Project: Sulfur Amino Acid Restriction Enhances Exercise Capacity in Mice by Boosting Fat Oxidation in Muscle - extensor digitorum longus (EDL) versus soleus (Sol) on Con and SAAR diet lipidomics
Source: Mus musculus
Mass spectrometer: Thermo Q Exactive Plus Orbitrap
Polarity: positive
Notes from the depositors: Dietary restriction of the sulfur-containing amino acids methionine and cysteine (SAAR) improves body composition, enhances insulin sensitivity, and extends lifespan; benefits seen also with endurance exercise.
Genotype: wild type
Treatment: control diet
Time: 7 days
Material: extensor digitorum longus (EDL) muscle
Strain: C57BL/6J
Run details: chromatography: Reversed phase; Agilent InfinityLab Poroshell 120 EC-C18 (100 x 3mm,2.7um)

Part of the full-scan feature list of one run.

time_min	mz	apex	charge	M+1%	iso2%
13.20	772.728	3.9e6	1	53	14
13.20	667.612	3.9e6	1	53	12
13.20	758.712	3.4e6	1	54	14
13.22	784.728	4.4e6	1	53	-
13.25	531.407	1.0e7	1	34	6
13.27	706.537	2.4e8	1	43	10
13.27	728.519	8.9e6	1	41	-
13.29	756.553	1.2e8	1	47	12
13.29	421.284	3.1e6	1	24	4
13.34	878.568	8.3e6	1	59	17
13.36	792.552	3.4e7	1	51	14
13.36	762.505	3.2e7	1	49	12
13.38	854.568	1.3e7	1	52	17
13.38	744.553	1.1e7	1	46	12
13.41	768.552	8.1e6	1	44	12
13.41	729.590	7.2e6	1	48	12
13.41	852.549	7.2e6	1	51	-
13.43	830.568	2.3e8	1	54	15
13.45	705.590	4.9e6	1	43	7
13.48	782.568	6.3e7	1	47	13
13.52	390.336	1.2e7	1	23	3
13.55	732.554	4.8e8	1	44	11
13.57	754.534	1.3e7	1	45	-
13.57	550.628	3.4e6	1	41	7
13.59	836.520	5.8e6	1	54	15
13.62	818.568	1.6e7	1	51	14
13.62	880.583	8.2e6	1	59	18
13.62	717.590	6.2e6	1	41	10
13.64	770.568	5.7e6	1	48	12
13.64	812.521	4.9e6	1	49	13
13.66	832.582	2.6e7	1	51	14
13.66	794.568	9.6e6	1	49	13
13.66	632.276	2.6e6	1	30	-
13.69	788.522	1.0e8	1	50	14
13.69	810.502	2.8e6	1	45	-
13.69	822.599	2.6e6	1	47	13
13.71	720.553	1.5e7	1	45	10
13.71	740.521	3.6e6	1	46	13
13.71	856.584	3.4e6	1	56	18
13.71	764.521	3.2e6	1	47	11
13.73	828.549	9.7e6	1	52	6
13.78	806.570	1.2e9	1	51	-
13.78	805.840	2.2e6	1	57	19
13.80	810.577	3.9e6	1	17	-
13.80	807.299	2.2e6	1	51	-
13.87	758.569	3.2e8	1	47	12
13.87	838.536	5.8e6	1	58	15
13.89	782.569	3.6e8	1	48	-
13.89	785.578	9.2e6	1	14	-
13.96	983.874	1.2e7	1	66	21
13.96	804.552	3.0e6	1	52	-
13.99	832.583	1.6e8	1	53	16
13.99	746.569	1.5e7	1	48	12
13.99	814.536	2.2e6	1	46	17
14.03	830.566	3.6e6	1	51	-
14.05	808.583	4.1e8	1	50	14
14.08	764.522	2.1e8	1	48	13
14.08	731.606	1.2e8	1	46	11
14.10	786.503	2.3e6	1	47	8
14.12	740.521	1.2e7	1	45	11
14.12	716.522	7.5e6	1	41	9
14.12	641.302	2.8e6	1	24	5
14.15	454.107	2.9e6	1	21	57
14.17	784.584	1.4e8	1	48	13
14.17	772.527	6.8e6	1	49	12
14.19	734.569	3.4e8	1	45	11
14.19	756.551	4.6e6	1	42	-
14.24	790.540	1.4e8	1	51	14
14.24	535.435	9.0e6	1	35	6
14.24	793.582	2.3e6	-	-	-
14.26	790.570	9.4e7	1	53	-
14.26	820.583	3.5e7	1	55	15
14.28	766.536	2.8e7	1	49	11
14.28	772.584	1.1e7	1	48	13
14.28	742.538	7.0e6	1	50	10
14.31	840.552	1.3e7	1	50	15
14.31	766.571	9.7e6	1	48	13
14.31	796.583	9.0e6	1	51	13
14.31	742.574	6.8e6	1	53	8
14.40	760.586	8.6e8	1	47	12
14.42	782.566	1.6e7	1	50	-
14.45	816.588	4.7e6	1	51	-
14.52	792.588	2.3e7	1	51	-
14.52	778.536	9.2e6	1	49	14
14.52	745.622	7.1e6	1	41	10
14.52	822.600	5.0e6	1	46	12
14.52	519.440	4.2e6	1	35	7
14.52	768.588	2.3e6	1	41	-
14.54	748.528	2.2e8	1	48	13
14.54	770.508	3.8e6	1	53	12
14.54	818.605	2.7e6	1	68	13
14.56	660.307	9.0e7	1	30	4
14.56	418.367	4.7e7	1	30	3
14.56	677.334	3.1e7	1	29	5
14.56	682.289	1.4e7	1	29	6
14.56	720.365	4.5e6	1	34	5
14.58	724.527	1.7e7	1	45	11
14.58	685.623	1.4e7	1	49	13
14.58	391.283	6.6e6	1	24	5
14.58	794.604	6.3e6	1	48	14
14.58	700.527	5.5e6	1	47	11
14.58	338.341	4.9e6	1	25	3
14.58	531.407	2.4e6	1	32	5
14.61	748.582	4.7e6	1	51	12
14.63	718.537	1.1e7	1	41	9
14.65	856.580	1.1e7	1	52	16
14.68	834.601	6.7e8	1	53	15
14.68	774.543	4.3e7	1	51	14
14.68	718.573	9.2e6	1	45	7
14.72	786.600	2.2e8	1	49	14
14.77	810.600	1.9e8	1	53	16
14.77	750.542	3.2e7	1	49	11
14.77	720.590	3.1e6	1	47	11
14.79	726.543	5.4e6	1	45	10
14.79	832.583	4.4e6	1	47	-
14.82	774.600	1.6e7	1	47	13
14.82	860.615	3.8e6	1	56	-
14.86	744.590	8.2e6	1	46	-
14.88	814.534	3.4e6	1	47	14
14.91	792.554	4.2e8	1	50	14
14.91	837.618	5.0e7	1	28	5
14.91	746.606	1.8e7	1	46	12
14.91	651.534	3.2e6	1	44	10
14.93	607.391	4.3e6	1	45	9
14.93	610.184	2.8e6	1	45	33
14.95	759.637	2.7e7	1	48	12
14.95	463.331	1.0e7	1	32	5
14.95	762.543	3.3e6	1	48	-
14.98	744.554	1.9e7	1	46	10
15.00	768.553	5.0e7	1	49	13
15.02	669.334	1.4e7	1	29	4
15.05	812.615	5.6e7	1	49	14
15.05	818.569	5.9e6	1	51	-
15.07	762.600	5.1e7	1	46	12
15.07	537.535	7.4e6	1	35	6
15.07	772.630	3.1e6	1	42	11
15.09	848.615	1.2e7	1	57	15
15.09	774.317	4.1e6	1	35	6
15.12	818.604	1.2e7	1	58	-
15.12	582.509	3.1e6	1	42	8
15.14	702.543	2.6e7	1	44	9
15.14	795.571	1.5e7	1	26	4
15.14	800.615	4.5e6	1	53	12
15.14	824.615	3.2e6	1	53	15
15.16	785.654	4.9e6	1	46	13
15.16	547.345	2.3e6	1	35	10
15.19	563.467	1.7e7	1	40	8
15.19	820.620	4.7e6	1	57	-
15.23	788.617	1.8e8	1	50	13
15.23	862.631	4.0e6	1	54	-
15.25	770.570	5.7e6	1	46	12
15.28	728.558	3.4e7	1	46	11
15.30	811.667	3.3e7	1	52	14
15.30	806.568	1.6e7	1	49	12
15.35	776.559	1.2e8	1	50	-
15.35	838.631	1.4e7	1	55	15
15.35	608.525	6.9e6	1	37	9
15.37	547.472	8.9e6	1	42	9
15.37	773.654	5.7e6	1	44	11
15.37	564.498	4.6e6	1	41	6
15.37	798.540	3.6e6	1	53	-
15.39	703.625	5.4e6	-	-	-
15.39	936.750	4.3e6	1	57	21
15.42	752.559	1.4e7	1	47	11
15.42	391.283	4.9e6	1	24	4
15.42	799.668	4.3e6	1	47	14
15.44	814.631	1.9e7	1	50	14
15.44	746.569	1.1e7	1	46	11
15.44	338.341	4.5e6	1	25	-
15.44	531.408	2.4e6	1	31	6
15.46	702.622	2.1e7	-	-	-
15.46	686.627	6.8e6	1	24	4
15.46	684.203	4.2e6	1	55	37
15.49	558.509	9.6e6	1	38	6
15.49	627.452	2.8e6	1	40	8
15.51	566.551	9.6e7	1	40	8
15.51	548.540	5.3e7	1	40	8
15.51	681.650	8.0e6	1	48	-
15.51	588.532	6.6e6	1	37	7
15.51	962.765	5.5e6	1	59	22
15.51	264.268	3.3e6	1	19	-
15.51	653.655	3.2e6	1	42	8
15.51	523.472	2.3e6	1	36	-
15.53	665.655	5.8e6	1	48	5
15.53	682.540	2.5e6	1	47	14
15.56	778.573	2.9e7	1	49	12
15.56	796.584	5.6e6	1	49	13
15.56	788.723	3.9e6	1	56	17
15.56	800.723	3.6e6	1	57	-
15.56	774.709	2.6e6	1	55	18
15.56	772.729	2.2e6	1	50	-
15.58	748.621	2.3e6	1	45	-
15.60	634.540	6.5e6	1	45	9
15.60	808.665	2.8e6	1	50	14
15.62	802.631	2.8e6	1	60	15
15.62	532.439	2.2e6	1	39	-
15.65	584.525	8.3e6	1	38	7
15.67	686.438	5.0e6	1	25	-
15.67	820.584	4.6e6	1	44	47
15.67	808.563	3.2e6	1	43	16
15.69	663.455	1.6e9	1	46	11
15.69	750.558	3.9e8	1	54	14
15.69	680.479	2.7e8	1	46	11
15.69	764.573	2.6e8	1	51	14
15.69	736.542	1.5e8	1	50	13
15.69	780.568	1.1e8	1	54	15
15.69	327.077	1.0e8	1	20	1
15.69	383.140	7.5e7	1	21	2
15.69	762.557	4.1e7	1	52	-
15.69	708.511	2.4e7	1	44	13
15.69	723.511	2.2e7	1	49	13
15.69	759.521	1.9e7	1	50	14
15.69	752.538	1.4e7	1	55	13
15.69	745.507	1.3e7	1	47	13
15.69	251.046	1.1e7	1	13	-
15.69	722.526	7.6e6	1	45	12
15.69	778.589	7.4e6	1	57	-
15.69	773.537	7.1e6	1	51	14
15.69	848.667	3.6e6	-	-	-
15.69	662.909	3.6e6	1	45	12
15.69	307.109	2.6e6	1	17	-
15.72	439.203	8.1e7	1	26	4
15.72	495.265	8.0e7	1	34	5
15.72	551.328	2.9e7	1	40	6
15.72	607.391	2.4e7	1	42	10
15.72	723.600	8.3e6	1	48	16
15.72	796.563	2.4e6	1	52	23
15.72	499.260	2.4e6	1	31	-
15.74	787.667	6.3e7	1	51	14
15.74	685.434	1.0e7	-	-	-
15.74	704.558	3.5e6	1	41	-
15.74	707.605	2.3e6	1	46	-
15.76	846.599	3.1e6	1	58	15
15.76	664.006	2.9e6	1	45	7
15.76	792.604	2.4e6	1	63	19
15.79	721.506	1.5e7	1	47	-
15.81	813.683	1.5e8	1	53	15
15.81	835.665	4.0e6	1	51	14
15.83	800.660	1.8e7	1	43	14
15.83	782.649	3.4e6	1	48	-
15.88	730.574	3.7e7	1	45	10
15.88	658.541	3.7e7	1	46	9
15.88	697.365	1.6e7	1	32	4
15.90	826.675	3.3e6	1	58	19
15.90	580.566	2.4e6	1	40	-
15.93	565.566	5.6e6	1	38	8
15.93	844.644	3.4e6	1	63	19
15.93	313.273	2.7e6	1	23	-
15.95	610.540	3.0e7	1	40	8
15.95	634.540	4.0e6	1	44	10
15.95	615.495	2.4e6	1	38	10
15.97	816.647	8.8e6	1	51	14
15.97	780.588	4.4e6	1	48	-
15.97	758.221	2.8e6	1	78	49
16.00	789.684	4.7e6	1	57	12
16.02	684.556	1.1e7	1	48	10
16.02	784.665	7.0e6	1	49	14
16.07	660.557	1.4e7	1	46	11
16.07	804.590	8.8e6	1	51	-
16.07	816.702	4.1e6	1	26	-
16.09	636.556	2.1e7	1	44	9
16.09	810.681	1.6e7	1	54	14
16.09	832.663	3.7e6	1	55	14
16.11	801.684	2.4e7	1	50	11
16.18	814.676	6.3e6	1	53	13
16.23	686.572	2.5e6	1	47	9
16.25	586.541	9.8e7	1	39	8
16.25	313.273	2.4e7	1	22	2
16.25	591.495	8.7e6	1	37	8
16.25	686.655	6.6e6	1	47	12
16.25	669.629	5.7e6	1	46	12
16.25	569.514	4.8e6	1	38	8
16.25	756.733	4.0e6	1	55	13
16.25	594.581	3.6e6	1	40	7
16.25	614.572	2.6e6	1	38	12
16.28	551.503	1.9e7	1	37	7
16.28	967.880	5.2e6	1	68	23
16.28	668.618	4.6e6	-	-	-
16.28	655.483	2.3e6	1	45	12
16.37	798.681	3.3e6	1	50	13
16.39	612.556	7.4e7	1	41	9
16.39	577.519	6.6e6	1	44	8
16.39	617.511	5.9e6	1	47	10
16.39	339.289	5.0e6	1	21	-
16.39	595.530	3.0e6	1	37	8
16.42	694.634	3.5e6	1	45	10
16.44	626.535	5.4e6	1	41	9
16.44	837.681	3.9e6	1	49	12
16.46	815.700	7.0e7	1	54	14
16.49	642.545	3.1e6	1	54	7
16.51	828.692	3.7e7	1	55	16
16.51	810.681	7.7e6	1	50	-
16.53	850.673	7.1e6	1	53	15
16.53	646.613	3.8e6	1	46	-
16.58	725.397	3.6e7	1	36	4
16.58	638.572	1.9e7	1	44	9
16.58	686.572	1.4e7	1	49	10
16.60	593.598	4.5e6	1	38	8
16.63	652.551	1.2e7	1	44	10
16.65	662.572	2.7e7	1	47	11
16.70	812.697	3.1e7	1	53	15
16.70	844.678	7.9e6	1	52	14
16.70	834.679	7.2e6	1	54	15
16.70	817.715	5.2e6	1	45	12
16.70	794.685	3.0e6	1	52	14
16.70	508.545	2.2e6	1	36	-
16.72	967.880	9.8e6	1	71	25
16.72	830.707	4.1e6	1	54	16
16.77	688.587	3.5e6	1	48	9
16.79	829.715	2.2e6	-	-	-
16.81	678.567	1.1e7	1	46	11
16.81	685.209	2.3e6	1	37	64
16.88	664.588	3.9e6	1	49	-
16.88	814.713	3.7e6	1	52	19
16.93	622.613	9.5e6	1	44	9
16.93	604.603	3.5e6	1	44	8
16.93	870.694	2.7e6	-	-	-
16.95	614.572	1.2e7	1	42	10
16.98	648.629	1.9e7	1	45	11
16.98	630.618	6.1e6	1	42	10
16.98	628.551	3.8e6	1	41	9
16.98	579.535	3.7e6	1	34	5
16.98	313.273	3.0e6	1	21	-
16.98	850.713	2.6e6	1	54	19
17.02	704.582	6.8e6	1	50	12
17.05	640.588	6.6e6	1	45	8
17.12	654.567	3.0e7	1	44	10
17.12	876.729	8.0e6	1	60	-
17.12	736.645	2.6e6	1	48	-
17.23	753.428	3.7e7	1	38	5
17.23	636.629	6.5e6	1	44	8
17.30	680.582	4.0e7	1	46	11
17.30	872.710	1.8e7	1	56	16
17.30	902.744	1.3e7	1	63	-
17.33	762.660	2.5e6	1	50	-
17.33	750.660	2.3e6	1	46	12
17.37	852.729	3.2e6	1	58	18
17.40	846.660	2.4e6	1	65	33
17.42	706.597	2.2e7	1	49	12
17.44	776.676	2.3e6	1	54	13
17.47	928.760	1.4e7	1	63	-
17.49	878.744	1.9e7	1	58	-
17.51	632.634	3.6e6	1	46	8
17.54	650.645	1.1e7	1	46	10
17.56	679.431	4.2e7	1	44	9
17.56	766.535	5.5e6	1	53	11
17.56	732.613	4.1e6	1	50	14
17.56	752.520	3.8e6	1	55	12
17.56	778.535	3.4e6	1	55	24
17.56	694.598	2.7e6	1	46	11
17.58	642.603	4.1e6	1	40	12
17.58	607.566	2.7e6	1	39	-
17.61	656.582	1.1e7	1	43	8
17.63	904.760	3.8e7	1	60	-
17.63	986.838	2.5e6	1	65	-
17.65	862.749	2.9e6	-	-	-
17.70	682.598	4.8e7	1	47	12
17.70	752.676	6.1e6	1	50	14
17.70	838.749	3.3e6	1	63	16
17.70	738.660	3.0e6	1	50	11
17.70	766.692	2.2e6	1	58	12
17.72	764.676	3.8e6	1	48	-
17.77	930.775	3.3e7	1	65	-
17.79	744.592	1.4e7	1	54	15
17.79	888.765	3.5e6	1	61	-
17.79	727.565	2.9e6	1	59	17
17.82	708.613	3.9e7	1	48	12
17.82	781.459	3.3e7	1	41	6
17.82	778.692	4.1e6	1	52	14
17.84	864.765	4.9e6	1	57	-
17.86	880.760	1.1e7	1	59	17
17.89	814.670	3.7e7	1	63	18
17.89	819.625	2.5e6	1	56	19
17.91	914.780	2.8e6	1	59	-
17.93	734.629	1.4e7	1	48	11
17.93	890.781	4.2e6	-	-	-
17.98	906.775	2.9e7	1	60	21
18.02	544.509	2.8e6	1	39	8
18.05	760.645	2.5e6	1	48	14
18.07	932.791	3.2e7	1	63	23
18.09	684.613	9.4e6	-	-	-
18.09	891.784	2.6e6	-	-	-
18.12	886.749	2.7e6	1	59	-
18.14	916.796	3.2e6	1	64	-
18.16	866.780	4.7e6	1	55	16
18.19	710.628	3.0e7	1	48	12
18.19	780.707	3.4e6	1	51	14
18.19	909.794	3.0e6	1	33	8
18.19	912.765	2.4e6	1	62	-
18.21	892.796	3.6e6	1	62	-
18.23	786.654	2.4e6	1	46	13
18.26	647.459	3.3e8	1	46	12
18.26	699.547	3.9e6	1	49	-
18.28	736.644	2.0e7	1	54	12
18.28	800.723	7.3e6	1	54	-
18.35	809.490	2.2e7	1	42	7
18.37	762.660	1.2e7	1	55	14
18.37	935.810	2.7e6	1	37	8
18.40	338.341	8.1e6	1	23	-
18.40	358.201	2.8e6	-	-	-
